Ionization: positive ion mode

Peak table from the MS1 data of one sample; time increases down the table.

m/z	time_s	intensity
154.991	371	1.6e1
258.886	371	9.1e0
143.964	371	8.9e0
187.958	372	1.0e1
130.007	372	2.3e1
111.983	372	2.0e1
100.510	372	1.4e1
145.927	373	1.7e1
241.890	373	1.2e1
117.947	373	9.1e0
157.999	373	3.1e1
112.957	374	1.8e1
112.522	374	8.1e0
100.504	375	1.0e1
236.941	375	6.1e0
171.148	375	6.1e0
117.933	376	8.2e0
159.963	376	1.0e1
112.512	377	8.1e0
111.517	377	9.1e0
689.193	378	5.5e1
157.999	379	2.9e1
126.956	379	7.1e0
156.966	379	1.1e1
208.944	379	7.1e0
481.315	380	2.9e1
179.142	380	2.1e1
161.128	380	1.9e1
102.012	380	1.5e1
110.017	381	2.1e1
186.957	381	3.9e1
130.012	381	2.1e1
201.009	381	1.0e1
669.168	382	3.9e1
145.931	382	1.1e1
114.972	382	1.3e1
126.951	382	6.6e0
115.965	383	1.5e1
143.963	384	8.1e0
112.954	384	8.1e0
874.175	385	5.1e1
778.225	385	4.7e1
547.276	385	3.7e1
760.216	385	2.4e1
112.963	385	1.9e1
102.014	385	1.8e1
656.099	385	1.4e1
826.275	385	1.1e1
417.572	385	8.1e0
844.237	386	1.5e1
833.129	386	1.4e1
980.248	386	6.1e0
140.989	386	8.2e0
156.962	388	1.1e1
102.089	388	9.3e0
111.983	389	2.3e1
139.986	389	1.5e1
419.096	390	3.7e1
158.000	390	2.9e1
149.959	391	1.3e1
154.994	393	2.0e1
186.957	393	4.5e1
169.975	393	1.4e1
100.505	393	1.0e1
159.966	394	2.0e1
102.012	394	1.1e1
509.146	395	6.1e0
158.004	396	3.5e1
171.994	396	1.6e1
115.964	397	1.7e1
149.955	397	7.9e0
301.265	398	1.4e1
112.015	399	2.6e1
102.091	399	9.1e0
139.991	400	1.4e1
947.253	400	6.1e0
111.981	401	1.9e1
158.006	402	3.1e1
102.014	402	1.4e1
114.968	402	1.3e1
128.951	402	5.3e1
140.996	402	6.1e0
111.520	403	1.1e1
112.514	403	7.1e0
241.881	403	1.0e1
145.926	405	2.0e1
112.016	407	2.4e1
115.963	407	1.2e1
111.517	407	1.1e1
117.932	407	8.2e0
285.164	408	1.1e1
100.009	408	7.1e0
124.960	409	6.1e0
158.001	410	3.1e1
112.012	410	3.1e1
154.998	410	1.6e1
130.009	411	1.0e1
126.952	411	8.1e0
143.040	413	8.1e0
113.013	413	7.1e0
141.959	414	5.1e1
186.955	414	3.7e1
102.095	414	9.1e0
114.975	415	1.0e1
169.979	416	2.0e1
145.926	416	1.2e1
102.019	417	1.5e1
143.962	417	9.1e0
128.951	418	5.7e1
130.006	418	2.3e1
112.955	418	1.8e1
124.954	420	6.1e0
599.292	420	3.5e1
137.991	420	6.1e0
169.975	421	1.7e1
112.522	421	6.1e0
158.004	421	3.3e1
258.887	421	1.2e1
821.229	421	9.4e0
809.194	421	6.1e0
144.981	421	6.1e0
186.959	423	4.8e1
115.964	423	1.9e1
112.960	423	1.7e1
141.960	424	4.8e1
102.010	424	1.4e1
145.931	424	1.2e1
171.996	425	1.5e1
114.966	425	1.3e1
115.968	425	2.2e1
169.974	425	1.8e1
140.998	425	7.7e0
426.028	426	1.2e1
330.074	426	3.4e1
241.886	426	1.3e1
126.962	426	6.1e0
139.991	427	1.7e1
154.993	427	1.3e1
111.520	427	1.1e1
186.958	428	3.5e1
111.983	428	2.6e1
110.018	428	2.4e1
360.273	430	3.9e1
387.153	430	3.0e1
307.083	430	3.9e1
346.260	430	3.2e1
135.118	430	2.8e1
167.143	430	1.5e1
171.989	431	1.1e1
115.963	432	1.8e1
114.969	432	1.2e1
110.017	433	2.8e1
158.004	433	3.0e1
154.989	434	1.8e1
171.996	434	1.7e1
111.517	434	1.1e1
112.018	435	2.9e1
139.986	435	1.6e1
102.092	435	9.0e0
141.958	436	5.4e1
112.015	436	3.9e1
186.959	436	4.6e1
130.007	436	1.8e1
143.958	436	1.1e1
130.011	437	1.5e1
184.981	437	1.0e1
275.887	437	7.1e0
128.952	437	5.7e1
199.991	438	1.2e1
111.520	439	1.1e1
158.000	439	3.5e1
154.998	439	2.3e1
143.035	439	9.1e0
142.959	439	6.2e0
145.931	440	1.6e1
117.932	440	1.1e1
236.935	440	9.1e0
111.981	441	2.5e1
186.954	441	3.8e1
112.956	442	1.2e1
169.980	443	1.9e1
331.076	443	1.2e1
156.970	445	9.7e0
102.091	445	9.1e0
100.506	446	1.5e1
139.988	447	1.3e1
126.965	447	7.4e0
115.964	447	2.2e1
303.883	447	8.5e0
130.010	448	1.9e1
100.509	449	2.3e1
599.151	449	1.9e1
102.012	449	1.6e1
112.017	449	3.9e1
141.960	451	5.6e1
149.947	451	7.1e0
111.515	452	1.1e1
111.981	453	2.0e1
130.011	454	1.5e1
186.957	455	4.1e1
171.105	456	2.0e1
251.081	456	1.2e1
683.462	456	3.9e1
135.115	456	3.7e1
596.287	456	2.6e1
151.112	456	2.3e1
362.292	457	5.2e1
133.100	457	3.0e1
113.015	457	6.1e0
154.996	458	2.1e1
145.928	458	1.6e1
112.014	459	4.1e1
117.964	459	9.1e0
326.083	459	8.1e0
186.954	460	3.9e1
115.964	460	2.0e1
169.979	461	1.6e1
102.019	461	1.3e1
139.988	461	1.8e1
110.019	462	1.7e1
273.080	462	3.5e1
237.146	462	3.1e1
267.113	462	3.1e1
105.071	462	1.8e1
109.099	462	8.1e0
273.075	463	4.8e1
137.133	463	4.5e1
133.102	463	4.2e1
135.115	463	3.0e1
121.101	463	2.2e1
107.086	463	1.0e1
119.085	463	3.8e1
113.014	464	1.0e1
171.991	464	1.8e1
100.013	464	8.1e0
126.953	464	6.1e0
139.024	464	6.1e0
182.991	467	1.3e1
102.015	467	1.1e1
165.991	467	8.1e0
117.956	467	1.3e1
102.091	467	9.1e0
112.515	467	9.1e0
186.957	468	4.9e1
154.987	468	2.4e1
111.984	468	3.1e1
303.887	468	8.9e0
110.017	469	2.8e1
157.999	470	2.3e1
114.973	470	8.3e0
102.087	470	7.1e0
139.990	471	2.0e1
112.520	471	8.1e0
143.040	472	9.1e0
116.976	472	6.6e0
147.965	472	6.1e0
111.521	473	1.1e1
158.004	475	3.2e1
144.985	475	7.1e0
682.265	475	2.4e1
602.348	476	2.9e1
257.223	476	4.6e1
505.276	476	3.2e1
679.261	476	2.6e1
607.294	477	3.9e1
312.115	477	1.4e1
140.994	477	9.0e0
171.993	477	1.7e1
143.958	477	1.3e1
143.033	477	9.1e0
568.319	478	5.1e1
115.964	478	2.1e1
142.958	478	6.1e0
111.522	479	1.0e1
127.969	479	6.2e0
130.007	479	1.5e1
201.000	479	6.3e0
114.969	480	1.2e1
100.508	481	1.9e1
156.963	482	1.4e1
143.957	482	1.4e1
117.933	483	8.1e0
111.984	484	2.8e1
154.993	484	2.1e1
257.224	484	1.1e1
117.962	484	1.0e1
140.960	484	6.5e0
301.251	485	2.1e1
143.038	485	7.1e0
113.017	486	1.0e1
144.981	486	6.1e0
557.150	486	2.1e1
102.091	486	1.1e1
139.018	486	7.1e0
112.016	487	4.2e1
186.955	487	4.0e1
149.953	487	8.8e0
165.984	487	8.1e0
100.510	488	1.8e1
126.957	488	8.1e0
208.940	488	7.1e0
147.962	488	6.1e0
186.959	489	4.9e1
159.965	489	1.8e1
145.930	489	1.8e1
100.506	489	1.7e1
112.956	490	1.5e1
169.980	490	1.2e1
111.518	491	1.8e1
115.963	491	1.5e1
158.003	492	3.1e1
171.991	492	1.7e1
154.997	492	1.4e1
113.015	492	1.1e1
186.957	493	4.3e1
139.986	493	2.1e1
111.984	494	2.7e1
236.940	495	8.1e0
102.087	495	9.1e0
143.038	495	8.1e0
145.932	496	1.4e1
211.169	496	9.1e0
100.506	497	1.9e1
156.972	497	1.5e1
140.998	497	7.1e0
139.991	497	1.5e1
113.013	497	9.1e0
229.195	498	1.2e1
159.961	498	1.0e1
159.969	499	1.3e1
149.950	500	6.1e0
228.199	500	5.0e1
101.068	500	6.3e0
143.959	501	1.8e1
100.009	501	1.0e1
130.008	501	1.7e1
143.043	501	8.1e0
102.031	501	7.0e0
139.987	502	1.9e1
156.968	502	1.6e1
154.993	502	1.9e1
171.148	502	6.1e0
171.995	503	1.3e1
117.934	504	8.2e0
102.089	504	8.1e0
158.150	504	9.4e0
139.021	504	9.1e0
131.974	504	8.1e0
182.986	505	1.5e1
111.517	505	1.7e1
184.986	505	1.6e1
109.099	505	9.1e0
241.890	506	1.7e1
228.191	506	1.1e1
111.981	507	2.2e1
112.956	507	1.2e1
115.967	507	2.2e1
299.231	507	1.1e1
114.970	508	1.1e1
236.942	508	7.1e0
149.956	508	6.1e0
102.012	508	1.2e1
241.883	509	1.8e1
113.016	509	1.4e1
112.016	511	4.7e1
156.965	511	1.1e1
186.956	512	4.8e1
154.988	512	1.9e1
112.959	512	1.5e1
265.106	512	1.5e1
117.963	512	8.9e0
182.977	513	1.8e1
114.967	513	1.1e1
303.873	513	8.7e0
169.974	514	1.3e1
101.067	514	7.1e0
139.987	515	2.0e1
130.006	515	1.7e1
171.989	515	1.2e1
141.959	516	5.6e1
102.088	516	8.7e0
110.017	517	2.7e1
138.972	517	1.1e1
145.948	518	1.3e1
186.954	519	4.2e1
112.958	519	1.7e1
139.993	520	2.5e1
241.889	521	1.6e1
186.957	522	4.6e1
127.966	522	7.1e0
139.986	522	2.3e1
143.959	522	1.8e1
117.932	523	7.2e0
102.098	523	6.1e0
115.965	524	2.0e1
182.976	525	1.9e1
113.015	525	1.2e1
130.008	526	1.8e1
159.970	526	1.6e1
100.013	526	9.1e0
